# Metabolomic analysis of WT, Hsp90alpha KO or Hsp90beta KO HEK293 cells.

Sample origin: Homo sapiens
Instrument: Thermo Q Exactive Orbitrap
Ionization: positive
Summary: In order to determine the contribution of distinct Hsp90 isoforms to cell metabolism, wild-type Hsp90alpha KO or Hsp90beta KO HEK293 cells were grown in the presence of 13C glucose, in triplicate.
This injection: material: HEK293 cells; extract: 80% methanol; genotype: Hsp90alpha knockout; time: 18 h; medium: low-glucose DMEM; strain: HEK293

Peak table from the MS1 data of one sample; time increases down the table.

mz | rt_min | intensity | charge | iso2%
171.113 | 11.54 | 2.6e5 | - | -
175.071 | 11.54 | 1.4e5 | - | -
101.071 | 11.54 | 8.2e4 | - | -
135.042 | 11.54 | 7.4e4 | - | -
540.160 | 11.54 | 6.3e4 | - | -
322.070 | 11.54 | 5.8e4 | - | -
161.092 | 11.54 | 5.4e4 | - | -
792.210 | 11.54 | 5.3e4 | - | -
94.065 | 11.54 | 4.7e4 | - | -
167.048 | 11.54 | 4.4e4 | - | -
455.136 | 11.56 | 3.6e5 | 1 | 23
165.051 | 11.56 | 1.7e5 | - | -
315.149 | 11.56 | 9.0e4 | - | -
366.114 | 11.56 | 8.3e4 | - | -
172.169 | 11.56 | 6.4e4 | - | -
166.053 | 11.56 | 5.9e4 | - | -
199.180 | 11.56 | 5.0e4 | - | -
435.101 | 11.58 | 3.8e5 | 1 | -
268.102 | 11.58 | 2.4e5 | - | -
441.121 | 11.58 | 1.0e5 | - | -
333.086 | 11.58 | 9.8e4 | - | -
275.052 | 11.58 | 9.2e4 | - | -
238.092 | 11.58 | 7.3e4 | - | -
271.032 | 11.58 | 7.2e4 | - | -
416.142 | 11.58 | 5.9e4 | - | -
288.138 | 11.58 | 5.6e4 | - | -
126.074 | 11.58 | 5.3e4 | - | -
204.096 | 11.58 | 5.3e4 | - | -
307.079 | 11.58 | 4.8e4 | - | -
411.143 | 11.58 | 4.3e4 | - | -
222.108 | 11.58 | 4.1e4 | - | -
184.096 | 11.58 | 4.0e4 | - | -
218.138 | 11.58 | 3.8e4 | - | -
625.101 | 11.60 | 3.6e5 | 1 | -
206.048 | 11.60 | 2.6e5 | - | -
631.125 | 11.60 | 2.6e5 | - | -
337.124 | 11.60 | 2.2e5 | 1 | 22
132.065 | 11.60 | 1.4e5 | - | -
203.053 | 11.60 | 1.3e5 | - | -
86.060 | 11.60 | 1.0e5 | - | -
136.076 | 11.60 | 9.9e4 | - | -
194.117 | 11.60 | 7.9e4 | - | -
916.222 | 11.60 | 7.8e4 | - | -
412.147 | 11.60 | 7.5e4 | - | -
244.079 | 11.60 | 6.8e4 | - | -
323.108 | 11.60 | 6.3e4 | - | -
454.133 | 11.60 | 5.5e4 | - | -
457.098 | 11.60 | 5.1e4 | - | -
148.100 | 11.60 | 4.1e4 | - | -
330.065 | 11.62 | 2.0e5 | - | -
209.103 | 11.62 | 1.8e5 | - | -
505.143 | 11.62 | 1.8e5 | - | -
187.079 | 11.62 | 1.7e5 | - | -
750.172 | 11.62 | 1.2e5 | - | -
150.085 | 11.62 | 1.2e5 | - | -
910.200 | 11.62 | 1.1e5 | - | -
174.086 | 11.62 | 1.1e5 | - | -
511.163 | 11.62 | 1.1e5 | - | -
177.062 | 11.62 | 8.5e4 | - | -
319.090 | 11.62 | 8.3e4 | - | -
756.191 | 11.62 | 7.9e4 | - | -
808.166 | 11.62 | 6.9e4 | - | -
169.133 | 11.62 | 5.6e4 | - | -
373.137 | 11.62 | 5.4e4 | - | -
199.044 | 11.62 | 4.9e4 | - | -
184.128 | 11.62 | 4.1e4 | - | -
192.096 | 11.64 | 3.7e5 | - | -
285.069 | 11.64 | 3.0e5 | - | -
143.072 | 11.64 | 2.8e5 | - | -
410.140 | 11.64 | 2.5e5 | - | -
207.097 | 11.64 | 2.2e5 | - | -
226.068 | 11.64 | 6.8e4 | - | -
346.027 | 11.64 | 6.4e4 | - | -
208.100 | 11.64 | 6.2e4 | - | -
167.081 | 11.64 | 5.9e4 | - | -
238.071 | 11.64 | 5.5e4 | - | -
422.105 | 11.64 | 5.3e4 | - | -
178.071 | 11.64 | 4.4e4 | - | -
228.232 | 11.64 | 4.2e4 | - | -
150.055 | 11.64 | 3.8e4 | - | -
144.102 | 11.64 | 3.7e4 | - | -
147.863 | 11.64 | 3.7e4 | - | -
135.101 | 11.64 | 3.4e4 | - | -
932.179 | 11.66 | 9.8e4 | - | -
647.083 | 11.66 | 8.9e4 | - | -
280.102 | 11.66 | 8.6e4 | - | -
926.157 | 11.66 | 8.3e4 | - | -
185.092 | 11.66 | 6.6e4 | - | -
249.054 | 11.66 | 4.7e4 | - | -
632.129 | 11.66 | 4.6e4 | - | -
140.070 | 11.66 | 4.6e4 | - | -
194.103 | 11.66 | 4.2e4 | - | -
76.076 | 11.66 | 4.1e4 | - | -
142.050 | 11.66 | 3.8e4 | - | -
289.162 | 11.66 | 3.7e4 | - | -
294.206 | 11.66 | 3.6e4 | - | -
475.160 | 11.68 | 1.6e5 | - | -
166.097 | 11.68 | 1.2e5 | - | -
540.125 | 11.68 | 1.2e5 | - | -
190.107 | 11.68 | 1.1e5 | - | -
